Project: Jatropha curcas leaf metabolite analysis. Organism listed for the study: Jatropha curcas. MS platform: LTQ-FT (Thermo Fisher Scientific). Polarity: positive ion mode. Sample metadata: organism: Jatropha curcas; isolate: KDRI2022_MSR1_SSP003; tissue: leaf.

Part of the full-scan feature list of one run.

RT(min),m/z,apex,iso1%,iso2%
22.08,540.593,2.7e3,-,-
22.11,236.184,1.4e4,-,-
22.11,266.232,2.9e3,-,-
22.14,625.266,3.4e3,-,-
22.14,539.633,2.7e3,-,-
22.19,304.641,1.0e4,-,-
22.19,727.209,3.7e3,-,-
22.19,611.263,3.3e3,-,-
22.21,540.947,1.1e4,-,-
22.21,610.212,6.8e3,-,-
22.21,613.177,5.9e3,-,-
22.21,612.209,5.8e3,-,-
22.21,405.196,5.4e3,-,-
22.21,311.001,5.3e3,-,-
22.21,843.456,5.1e3,48,-
22.21,266.233,4.2e3,-,-
22.21,541.281,4.1e3,-,-
22.21,635.159,3.7e3,-,-
22.21,609.305,3.4e3,-,-
22.21,635.297,2.8e3,-,-
22.24,379.039,2.0e4,-,-
22.24,469.354,1.8e4,33,-
22.24,249.206,6.1e3,-,-
22.24,405.208,5.4e3,33,-
22.24,305.136,5.2e3,-,-
22.24,405.459,5.2e3,-,-
22.24,608.267,4.8e3,-,-
22.24,405.447,4.0e3,-,-
22.24,812.421,4.0e3,-,-
22.24,415.449,3.6e3,-,-
22.24,391.284,3.0e3,-,-
22.27,347.131,1.4e4,-,-
22.27,813.996,2.9e3,-,-
22.27,342.168,2.7e3,-,-
22.30,271.188,1.6e4,-,-
22.30,819.987,3.9e3,-,-
22.38,539.599,2.9e3,-,-
22.38,632.267,2.8e3,-,-
22.43,812.977,3.0e3,-,-
22.51,815.993,7.1e3,-,-
22.51,304.635,6.6e3,-,-
22.51,309.004,5.6e3,-,-
22.51,553.931,5.2e3,-,-
22.51,266.233,4.1e3,-,-
22.51,304.631,2.8e3,-,-
22.54,611.278,2.7e3,-,-
22.59,271.188,1.3e4,-,-
22.65,249.206,7.1e3,-,-
22.65,304.634,7.1e3,-,-
22.65,296.971,3.3e3,-,-
22.65,553.589,2.6e3,-,-
22.70,311.001,4.2e3,-,-
22.70,266.233,4.0e3,-,-
22.78,1119.727,1.3e4,-,-
22.78,249.206,7.5e3,-,-
22.78,816.970,6.2e3,31,-
22.78,570.827,5.7e3,-,-
22.78,382.029,5.1e3,-,-
22.78,365.084,3.8e3,-,-
22.78,272.191,3.2e3,-,-
22.78,1125.654,3.2e3,-,-
22.81,304.641,9.7e3,-,-
22.81,470.357,6.6e3,-,-
22.81,583.166,5.3e3,-,-
22.81,309.004,5.0e3,-,-
22.81,816.942,4.8e3,-,-
22.81,405.196,4.5e3,46,-
22.81,415.198,4.1e3,-,-
22.81,360.129,3.3e3,-,-
22.81,608.774,2.7e3,-,-
22.83,449.108,8.5e3,-,-
22.83,579.270,3.6e3,-,-
22.86,814.972,5.0e3,-,-
22.86,605.148,3.5e3,-,-
22.86,272.191,2.7e3,-,-
22.91,405.459,5.0e3,-,-
22.91,821.893,4.1e3,-,-
22.91,311.992,3.0e3,-,-
22.97,817.990,6.6e3,-,-
22.99,379.039,2.1e4,-,-
23.02,304.635,7.1e3,-,-
23.02,309.004,6.6e3,-,-
23.02,405.458,5.0e3,-,-
23.02,820.980,4.0e3,-,-
23.02,296.971,2.6e3,-,-
23.05,469.354,1.9e4,-,-
23.05,553.262,1.7e4,97,-
23.05,304.641,1.1e4,-,-
23.05,822.411,8.0e3,-,-
23.05,631.263,7.7e3,-,-
23.05,810.439,7.3e3,-,-
23.05,405.208,6.1e3,30,-
23.05,405.197,5.8e3,-,-
23.05,382.029,5.8e3,-,-
23.05,405.447,5.7e3,-,-
23.05,415.449,5.1e3,-,-
23.05,818.413,4.3e3,-,-
23.05,449.094,4.2e3,-,-
23.05,609.305,3.9e3,-,-
23.05,811.877,3.6e3,-,-
23.05,641.271,3.3e3,-,-
23.05,203.096,3.2e3,-,-
23.05,229.141,3.0e3,-,-
23.05,377.046,2.6e3,-,-
23.07,570.325,6.2e3,-,-
23.07,562.342,3.2e3,-,-
23.10,208.039,7.5e3,-,-
23.10,305.136,6.4e3,-,-
23.10,541.281,3.9e3,-,-
23.10,818.940,2.8e3,-,-
23.14,266.233,4.2e3,-,-
23.17,727.209,1.1e4,34,-
23.17,405.207,5.2e3,-,-
23.17,405.459,4.4e3,-,-
23.17,749.191,3.5e3,-,-
23.17,298.189,3.1e3,-,-
23.19,663.102,9.0e3,29,-
23.19,415.198,4.5e3,-,-
23.19,601.132,4.1e3,-,-
23.19,289.577,4.1e3,-,-
23.19,289.569,3.3e3,-,-
23.25,579.127,1.7e4,24,-
23.25,579.141,1.3e4,23,-
23.25,344.133,1.0e4,36,-
23.25,811.904,6.1e3,-,-
23.25,289.575,5.0e3,-,-
23.25,370.592,4.9e3,-,-
23.25,669.119,4.8e3,-,-
23.25,213.018,2.7e3,-,-
23.27,309.004,6.7e3,-,-
23.27,405.196,4.5e3,-,-
23.27,635.297,2.8e3,-,-
23.30,270.300,2.9e3,-,-
23.33,411.060,8.7e3,-,-
23.33,491.336,7.6e3,-,-
23.33,349.081,6.7e3,-,-
23.33,344.126,4.9e3,-,-
23.35,349.086,5.8e3,-,-
23.38,311.001,5.7e3,-,-
23.38,818.968,4.1e3,-,-
23.41,812.992,7.9e3,-,-
23.41,570.827,4.3e3,-,-
23.43,309.004,5.4e3,-,-
23.43,405.212,4.3e3,-,-
23.43,415.448,3.8e3,-,-
23.43,272.191,3.1e3,-,-
23.43,739.240,3.0e3,-,-
23.46,470.357,6.6e3,-,-
23.49,405.208,6.5e3,-,-
23.49,541.282,6.2e3,-,-
23.49,405.459,4.7e3,-,-
23.49,1120.730,4.5e3,-,-
23.49,492.339,3.3e3,-,-
23.49,1146.755,3.1e3,-,-
23.49,832.398,2.8e3,-,-
23.51,236.184,1.4e4,-,-
23.51,818.984,1.1e4,-,-
23.51,814.945,4.5e3,-,-
23.51,822.395,2.8e3,-,-
23.51,359.758,2.8e3,-,-
23.54,304.641,9.5e3,-,-
23.54,405.196,5.7e3,39,-
23.54,570.325,5.5e3,-,-
23.54,611.278,2.8e3,-,-
23.57,469.354,1.9e4,-,-
23.57,266.233,3.8e3,-,-
23.57,296.971,2.6e3,-,-
23.62,822.911,3.0e3,-,-
23.62,539.603,2.9e3,-,-
23.67,540.613,1.3e4,-,-
23.67,309.004,6.1e3,-,-
23.67,382.029,5.7e3,-,-
23.67,470.357,5.1e3,-,-
23.67,595.166,4.8e3,-,-
23.67,818.915,2.9e3,-,-
23.70,304.641,8.5e3,-,-
23.70,304.634,8.2e3,-,-
23.70,884.241,6.3e3,-,-
23.70,541.281,5.2e3,-,-
23.70,626.279,3.9e3,-,-
23.70,607.241,2.7e3,-,-
23.73,951.167,4.4e3,-,-
23.73,433.607,3.8e3,-,-
23.75,889.197,1.8e4,56,-
23.75,867.165,1.5e4,43,14
23.75,494.111,1.1e4,63,-
23.75,889.178,5.6e3,47,-
23.75,889.145,4.1e3,-,-
23.75,433.594,3.9e3,-,-
23.78,379.039,1.7e4,19,-
23.78,272.191,3.0e3,-,-
23.81,491.336,6.7e3,37,-
23.81,208.040,6.2e3,-,-
23.81,608.275,4.2e3,-,-
23.83,352.086,5.9e3,-,-
23.83,304.634,5.5e3,-,-
23.83,406.164,3.2e3,-,-
23.87,467.118,1.3e4,-,-
23.87,372.599,5.5e3,65,-
23.87,208.036,2.7e3,-,-
